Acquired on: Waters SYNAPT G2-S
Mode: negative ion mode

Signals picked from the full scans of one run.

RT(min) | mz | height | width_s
4.72 | 199.023 | 2.0e2 | 46
4.72 | 520.182 | 1.8e2 | 23
4.72 | 516.137 | 1.8e2 | 29
4.72 | 641.135 | 1.7e2 | 40
4.72 | 130.943 | 1.4e2 | 26
4.72 | 617.122 | 1.4e2 | 20
4.77 | 843.202 | 2.7e2 | 17
4.77 | 197.917 | 2.5e2 | 218
4.77 | 793.197 | 2.5e2 | 23
4.77 | 156.836 | 2.2e2 | 203
4.77 | 683.170 | 1.9e2 | 35
4.77 | 237.982 | 1.9e2 | 46
4.77 | 129.926 | 1.5e2 | 55
4.82 | 379.014 | 5.1e2 | 67
4.82 | 292.836 | 3.5e2 | 23
4.82 | 653.218 | 2.4e2 | 49
4.82 | 171.038 | 2.2e2 | 104
4.82 | 164.959 | 2.0e2 | 46
4.82 | 492.159 | 2.0e2 | 29
4.82 | 440.022 | 1.9e2 | 35
4.89 | 772.220 | 3.9e2 | 26
4.89 | 156.922 | 1.8e2 | 87
4.89 | 154.004 | 1.5e2 | 20
4.89 | 405.041 | 1.5e2 | 23
4.95 | 162.921 | 2.7e2 | 52
4.95 | 185.892 | 2.7e2 | 305
4.95 | 655.198 | 2.1e2 | 32
4.95 | 338.080 | 2.0e2 | 32
4.95 | 705.283 | 1.5e2 | 32
5.00 | 533.184 | 4.4e2 | 142
5.00 | 128.880 | 2.5e2 | 186
5.00 | 279.021 | 2.2e2 | 81
5.00 | 443.135 | 2.0e2 | 67
5.00 | 305.961 | 2.0e2 | 41
5.00 | 773.197 | 1.6e2 | 58
5.00 | 569.156 | 1.4e2 | 44
5.05 | 311.178 | 3.6e2 | 20
5.05 | 425.203 | 3.6e2 | 245
5.05 | 411.066 | 2.4e2 | 23
5.05 | 612.162 | 2.3e2 | 121
5.05 | 413.040 | 2.3e2 | 37
5.05 | 1065.253 | 2.0e2 | 70
5.05 | 295.933 | 1.6e2 | 34
5.10 | 171.001 | 2.4e2 | 67
5.10 | 354.085 | 2.3e2 | 41
5.10 | 167.044 | 2.2e2 | 20
5.10 | 588.254 | 2.1e2 | 44
5.10 | 310.813 | 2.0e2 | 26
5.10 | 684.168 | 1.8e2 | 18
5.10 | 323.098 | 1.6e2 | 44
5.15 | 367.219 | 3.2e2 | 314
5.15 | 439.213 | 3.0e2 | 119
5.15 | 101.895 | 2.5e2 | 289
5.15 | 351.120 | 2.1e2 | 32
5.15 | 316.827 | 2.1e2 | 75
5.15 | 252.987 | 2.1e2 | 12
5.15 | 441.135 | 2.0e2 | 29
5.15 | 395.240 | 1.9e2 | 46
5.15 | 337.111 | 1.5e2 | 32
5.20 | 653.256 | 3.6e2 | 35
5.20 | 529.226 | 2.5e2 | 131
5.25 | 243.105 | 2.3e2 | 26
5.25 | 394.026 | 2.2e2 | 110
5.25 | 569.120 | 1.8e2 | 17
5.25 | 160.953 | 1.7e2 | 32
5.25 | 489.117 | 1.7e2 | 58
5.25 | 220.064 | 1.6e2 | 29
5.25 | 136.932 | 1.5e2 | 26
5.25 | 726.113 | 1.5e2 | 61
5.30 | 367.148 | 2.4e2 | 20
5.30 | 485.038 | 1.5e2 | 40
5.38 | 443.131 | 1.9e2 | 26
5.38 | 250.051 | 1.9e2 | 69
5.38 | 485.095 | 1.7e2 | 61
5.38 | 480.197 | 1.4e2 | 43
5.43 | 224.930 | 5.7e2 | 369
5.43 | 201.917 | 3.0e2 | 168
5.43 | 731.165 | 2.3e2 | 26
5.43 | 237.022 | 1.7e2 | 44
5.43 | 211.054 | 1.7e2 | 20
5.43 | 295.011 | 1.3e2 | 26
5.48 | 467.234 | 2.9e2 | 417
5.48 | 655.174 | 2.5e2 | 102
5.48 | 424.017 | 2.4e2 | 168
5.48 | 255.063 | 2.3e2 | 17
5.48 | 323.046 | 2.1e2 | 26
5.48 | 763.290 | 2.0e2 | 47
5.48 | 639.243 | 1.9e2 | 159
5.48 | 308.040 | 1.7e2 | 40
5.48 | 167.966 | 1.6e2 | 32
5.53 | 805.111 | 3.3e2 | 47
5.53 | 135.920 | 2.5e2 | 212
5.53 | 229.003 | 2.5e2 | 79
5.53 | 322.092 | 2.5e2 | 136
5.53 | 130.943 | 2.4e2 | 35
5.53 | 156.836 | 2.2e2 | 58
5.53 | 185.011 | 2.1e2 | 84
5.53 | 614.164 | 1.8e2 | 58
5.53 | 237.002 | 1.4e2 | 18
5.58 | 487.120 | 4.4e2 | 186
5.58 | 544.108 | 2.9e2 | 46
5.58 | 251.070 | 2.5e2 | 156
5.58 | 287.078 | 2.3e2 | 55
5.58 | 1017.274 | 2.3e2 | 289
5.58 | 1031.191 | 2.1e2 | 41
5.58 | 381.017 | 1.9e2 | 29
5.58 | 330.996 | 1.9e2 | 32
5.58 | 113.883 | 1.9e2 | 52
5.58 | 219.020 | 1.8e2 | 81
5.58 | 314.049 | 1.7e2 | 18
5.58 | 197.080 | 1.6e2 | 20
5.63 | 497.147 | 2.2e2 | 26
5.63 | 225.065 | 2.2e2 | 102
5.63 | 381.047 | 2.2e2 | 44
5.63 | 384.017 | 2.2e2 | 52
5.63 | 565.109 | 2.2e2 | 32
5.63 | 185.964 | 2.0e2 | 26
5.63 | 725.238 | 1.8e2 | 55
5.63 | 160.952 | 1.6e2 | 87
5.63 | 209.963 | 1.6e2 | 32
5.63 | 269.074 | 1.4e2 | 40
5.68 | 333.009 | 3.6e2 | 293
5.68 | 164.968 | 2.8e2 | 675
5.68 | 313.058 | 2.6e2 | 84
5.68 | 267.095 | 1.8e2 | 41
5.68 | 159.833 | 1.8e2 | 61
5.68 | 626.304 | 1.7e2 | 35
5.68 | 309.090 | 1.7e2 | 14
5.68 | 599.282 | 1.3e2 | 29
5.73 | 612.082 | 2.8e2 | 134
5.73 | 274.986 | 2.8e2 | 206
5.73 | 230.899 | 2.7e2 | 324
5.73 | 489.095 | 2.2e2 | 58
5.73 | 369.039 | 2.1e2 | 17
5.73 | 223.049 | 2.0e2 | 96
5.73 | 243.087 | 1.9e2 | 29
5.73 | 123.993 | 1.8e2 | 81
5.73 | 193.017 | 1.6e2 | 38
5.78 | 179.004 | 2.7e2 | 283
5.78 | 791.242 | 2.5e2 | 17
5.78 | 295.065 | 2.4e2 | 93
5.78 | 409.156 | 2.2e2 | 165
5.78 | 312.989 | 2.2e2 | 58
5.78 | 527.122 | 1.9e2 | 29
5.78 | 92.999 | 1.8e2 | 32
5.78 | 341.014 | 1.7e2 | 29
5.78 | 569.154 | 1.5e2 | 55
5.86 | 686.217 | 4.9e2 | 17
5.86 | 304.800 | 1.8e2 | 23
5.86 | 252.987 | 1.7e2 | 26
5.91 | 1175.333 | 2.1e2 | 98
5.91 | 171.919 | 1.8e2 | 52
5.91 | 223.035 | 1.6e2 | 29
5.96 | 527.115 | 2.6e2 | 180
5.96 | 357.028 | 2.1e2 | 58
5.96 | 160.831 | 1.9e2 | 58
6.01 | 691.276 | 2.8e2 | 184
6.01 | 641.386 | 2.6e2 | 15
6.01 | 295.045 | 2.4e2 | 136
6.01 | 144.869 | 2.2e2 | 254
6.01 | 382.036 | 2.1e2 | 38
6.01 | 229.058 | 2.1e2 | 110
6.01 | 114.892 | 1.9e2 | 26
6.01 | 316.829 | 1.7e2 | 21
6.01 | 145.875 | 1.5e2 | 24
6.06 | 185.967 | 2.4e2 | 280
6.06 | 160.914 | 1.6e2 | 29
6.11 | 197.889 | 4.7e2 | 78
6.11 | 197.916 | 3.1e2 | 76
6.11 | 806.109 | 2.1e2 | 145
6.11 | 655.174 | 1.8e2 | 23
6.11 | 495.254 | 1.8e2 | 26
6.11 | 312.985 | 1.7e2 | 15
6.16 | 485.095 | 3.6e2 | 29
6.16 | 349.072 | 3.6e2 | 82
6.16 | 150.983 | 3.3e2 | 67
6.16 | 180.921 | 3.3e2 | 268
6.16 | 696.290 | 2.8e2 | 12
6.16 | 133.997 | 2.4e2 | 90
6.16 | 178.881 | 2.3e2 | 73
6.16 | 241.990 | 2.2e2 | 49
6.16 | 164.959 | 2.2e2 | 87
6.16 | 665.809 | 2.1e2 | 134
6.16 | 211.055 | 1.6e2 | 40
6.21 | 182.942 | 5.9e2 | 23
6.21 | 383.208 | 5.7e2 | 116
6.21 | 313.083 | 5.6e2 | 20
6.21 | 381.088 | 5.6e2 | 492
6.21 | 1017.319 | 5.5e2 | 23
6.21 | 627.219 | 5.3e2 | 17
6.21 | 823.237 | 4.9e2 | 41
6.21 | 457.144 | 4.8e2 | 79
6.21 | 395.111 | 4.8e2 | 23
6.21 | 283.084 | 4.4e2 | 38
6.21 | 463.134 | 4.4e2 | 35
6.21 | 365.063 | 4.3e2 | 32
6.21 | 411.228 | 4.3e2 | 20
6.21 | 270.106 | 4.2e2 | 23
6.21 | 351.051 | 3.7e2 | 41
6.21 | 425.098 | 3.7e2 | 41
6.21 | 474.107 | 3.5e2 | 148
6.21 | 669.206 | 3.5e2 | 200
6.21 | 585.143 | 3.4e2 | 186
6.21 | 474.996 | 3.3e2 | 81
6.21 | 256.944 | 3.3e2 | 492
6.21 | 263.032 | 3.3e2 | 38
6.21 | 479.193 | 3.3e2 | 224
6.21 | 367.146 | 3.2e2 | 44
6.21 | 395.096 | 3.2e2 | 151
6.21 | 571.133 | 3.1e2 | 116
6.21 | 323.066 | 3.1e2 | 171
6.21 | 379.072 | 3.0e2 | 49
6.21 | 431.026 | 2.9e2 | 154
6.21 | 499.174 | 2.9e2 | 58
6.21 | 449.123 | 2.9e2 | 35
6.21 | 383.171 | 2.8e2 | 23
6.21 | 772.195 | 2.8e2 | 180
6.21 | 489.094 | 2.8e2 | 38
6.21 | 705.281 | 2.7e2 | 38
6.21 | 443.134 | 2.7e2 | 29
6.21 | 295.075 | 2.7e2 | 38
6.21 | 337.055 | 2.6e2 | 52
6.21 | 365.099 | 2.6e2 | 49
6.21 | 603.239 | 2.6e2 | 43
6.21 | 731.166 | 2.5e2 | 108
6.21 | 337.042 | 2.5e2 | 55
6.21 | 599.153 | 2.4e2 | 104
6.21 | 263.066 | 2.4e2 | 261
6.21 | 248.939 | 2.4e2 | 29
6.21 | 279.021 | 2.3e2 | 49
6.21 | 178.970 | 2.2e2 | 66
6.21 | 253.085 | 2.2e2 | 24
6.21 | 237.022 | 2.1e2 | 52
6.21 | 379.036 | 2.1e2 | 113
6.21 | 473.129 | 2.1e2 | 148
6.21 | 441.031 | 2.0e2 | 26
6.21 | 764.290 | 1.9e2 | 26
6.21 | 267.096 | 1.5e2 | 29
6.26 | 788.246 | 5.6e2 | 17
6.26 | 267.045 | 4.6e2 | 49
6.26 | 653.252 | 3.9e2 | 232
6.26 | 152.920 | 3.6e2 | 293
6.26 | 613.164 | 3.4e2 | 119
6.26 | 287.114 | 3.3e2 | 101
6.26 | 120.984 | 3.2e2 | 356
6.26 | 365.022 | 2.7e2 | 35
6.26 | 544.107 | 2.5e2 | 110
6.26 | 471.154 | 2.4e2 | 58
6.26 | 527.115 | 2.4e2 | 67
6.26 | 330.997 | 2.3e2 | 46
6.26 | 195.987 | 2.1e2 | 93
6.26 | 393.082 | 2.0e2 | 40
6.26 | 199.939 | 2.0e2 | 40
6.26 | 489.113 | 2.0e2 | 40
6.26 | 488.122 | 1.9e2 | 41
6.26 | 192.980 | 1.7e2 | 29
6.34 | 639.242 | 2.9e2 | 171
6.34 | 251.000 | 2.6e2 | 116
6.34 | 257.115 | 2.2e2 | 49
6.34 | 285.063 | 2.2e2 | 23
6.34 | 154.004 | 2.0e2 | 40
6.34 | 354.070 | 1.8e2 | 67
6.34 | 817.224 | 1.7e2 | 40
6.39 | 517.195 | 3.0e2 | 203
6.39 | 196.910 | 2.5e2 | 35
6.39 | 626.310 | 2.2e2 | 82
6.39 | 943.292 | 2.1e2 | 29
6.39 | 299.073 | 2.1e2 | 29
6.39 | 227.080 | 1.7e2 | 38
6.44 | 738.227 | 4.6e2 | 15
6.44 | 841.213 | 4.5e2 | 18
6.44 | 114.946 | 2.0e2 | 35
6.44 | 653.342 | 1.8e2 | 12
6.44 | 697.221 | 1.8e2 | 38
6.44 | 171.001 | 1.8e2 | 47
6.49 | 818.204 | 3.9e2 | 12
6.49 | 599.287 | 2.5e2 | 41
6.49 | 600.299 | 2.2e2 | 47
6.49 | 737.201 | 2.1e2 | 12
6.49 | 285.101 | 2.0e2 | 40
6.49 | 296.908 | 1.8e2 | 26
6.54 | 847.215 | 5.9e2 | 15
6.54 | 741.215 | 4.7e2 | 221
6.54 | 136.811 | 2.7e2 | 125
6.59 | 159.808 | 4.7e2 | 611
6.59 | 817.248 | 3.8e2 | 21
6.59 | 245.891 | 2.6e2 | 207
6.59 | 229.865 | 2.4e2 | 23
6.59 | 160.831 | 2.1e2 | 18
6.59 | 341.015 | 2.0e2 | 24
6.59 | 144.869 | 1.8e2 | 17
6.59 | 194.957 | 1.8e2 | 26
6.65 | 208.908 | 2.7e2 | 52
6.65 | 353.005 | 2.7e2 | 26
6.65 | 571.286 | 2.1e2 | 32
6.65 | 212.899 | 1.8e2 | 47
6.65 | 185.968 | 1.6e2 | 17
6.65 | 251.034 | 1.6e2 | 34
6.70 | 719.196 | 1.7e2 | 29
6.75 | 717.203 | 5.4e2 | 23
6.75 | 286.962 | 3.6e2 | 38
6.75 | 814.254 | 3.3e2 | 23
6.75 | 327.094 | 2.2e2 | 78
6.75 | 304.798 | 1.9e2 | 84
6.82 | 817.204 | 4.1e2 | 52
6.82 | 222.923 | 2.4e2 | 29
6.82 | 250.926 | 2.4e2 | 41
6.82 | 684.171 | 2.0e2 | 148
6.88 | 655.175 | 2.6e2 | 26
6.88 | 333.080 | 2.4e2 | 35
6.88 | 1018.272 | 2.4e2 | 14
6.88 | 951.317 | 2.3e2 | 43
6.88 | 199.023 | 1.9e2 | 34
6.88 | 283.047 | 1.8e2 | 38
6.93 | 487.121 | 5.7e2 | 49
6.93 | 942.289 | 5.7e2 | 69
6.93 | 730.164 | 3.2e2 | 131
6.93 | 967.306 | 3.2e2 | 29
6.93 | 395.097 | 2.8e2 | 70
6.93 | 653.337 | 2.1e2 | 34
6.93 | 269.037 | 2.0e2 | 67
6.93 | 600.307 | 1.8e2 | 40
6.98 | 439.213 | 3.0e2 | 156
6.98 | 256.139 | 2.2e2 | 98
6.98 | 405.039 | 2.2e2 | 20
6.98 | 686.171 | 1.8e2 | 29
6.98 | 285.062 | 1.7e2 | 21
6.98 | 365.097 | 1.7e2 | 29
7.03 | 570.251 | 5.4e2 | 9
7.03 | 114.946 | 1.6e2 | 15
7.08 | 920.217 | 4.1e2 | 18
7.08 | 612.161 | 2.7e2 | 69
7.08 | 408.037 | 1.6e2 | 26
7.13 | 193.974 | 3.8e2 | 99
7.13 | 805.319 | 3.5e2 | 119
7.13 | 188.986 | 2.5e2 | 38
7.13 | 793.196 | 2.1e2 | 23
7.13 | 180.941 | 2.0e2 | 61
7.13 | 641.185 | 1.7e2 | 23
7.13 | 559.226 | 1.6e2 | 23
7.18 | 716.204 | 4.7e2 | 52
7.18 | 497.146 | 3.1e2 | 254
7.18 | 860.190 | 3.1e2 | 24
7.18 | 386.968 | 3.0e2 | 157
7.18 | 489.116 | 2.9e2 | 102
7.18 | 943.292 | 2.2e2 | 69
7.18 | 171.001 | 2.0e2 | 32
7.23 | 967.296 | 5.4e2 | 58
7.23 | 340.980 | 4.7e2 | 98
7.23 | 1018.278 | 4.3e2 | 41
7.23 | 658.154 | 4.3e2 | 55
7.23 | 311.105 | 2.8e2 | 296
7.23 | 337.112 | 1.7e2 | 58
7.23 | 716.327 | 1.7e2 | 38
7.31 | 119.931 | 3.1e2 | 226
7.31 | 1043.286 | 2.9e2 | 58
7.31 | 377.019 | 2.8e2 | 40
7.31 | 339.050 | 2.2e2 | 58
7.31 | 379.076 | 2.1e2 | 26
7.31 | 777.235 | 2.1e2 | 40
7.31 | 281.034 | 1.7e2 | 41
7.36 | 653.253 | 4.5e2 | 139
7.36 | 671.212 | 3.9e2 | 84
7.36 | 695.202 | 3.1e2 | 47
7.36 | 492.175 | 2.7e2 | 92
7.36 | 571.130 | 2.3e2 | 32
7.36 | 323.032 | 1.6e2 | 32
7.41 | 639.207 | 5.6e2 | 238
7.41 | 395.112 | 3.8e2 | 55
7.41 | 116.877 | 3.5e2 | 70
7.41 | 283.084 | 3.3e2 | 93
7.41 | 582.307 | 3.2e2 | 157
7.41 | 485.164 | 2.9e2 | 417
7.41 | 700.343 | 2.8e2 | 197
7.41 | 285.064 | 2.2e2 | 37
7.41 | 290.969 | 1.9e2 | 55
7.46 | 805.104 | 4.6e2 | 81
7.46 | 962.284 | 4.5e2 | 44
7.46 | 202.983 | 4.4e2 | 585
7.46 | 453.223 | 4.3e2 | 96
7.46 | 491.156 | 4.0e2 | 116
7.46 | 1031.189 | 3.1e2 | 29
7.46 | 274.878 | 2.4e2 | 44
7.46 | 764.288 | 2.2e2 | 92
7.46 | 377.020 | 2.0e2 | 32
7.46 | 1017.310 | 1.9e2 | 26
7.46 | 1003.312 | 1.6e2 | 29
7.51 | 1017.274 | 4.8e2 | 96
7.51 | 313.120 | 3.6e2 | 229
7.51 | 197.079 | 2.2e2 | 29
7.51 | 353.009 | 1.9e2 | 32
7.51 | 337.056 | 1.9e2 | 23
7.56 | 237.023 | 2.9e2 | 35
7.56 | 384.016 | 2.7e2 | 79
7.56 | 159.833 | 2.5e2 | 73
7.56 | 185.967 | 2.4e2 | 82
7.56 | 197.916 | 2.2e2 | 32
7.56 | 473.129 | 2.2e2 | 41
7.56 | 312.985 | 2.0e2 | 38
7.56 | 672.214 | 1.9e2 | 46
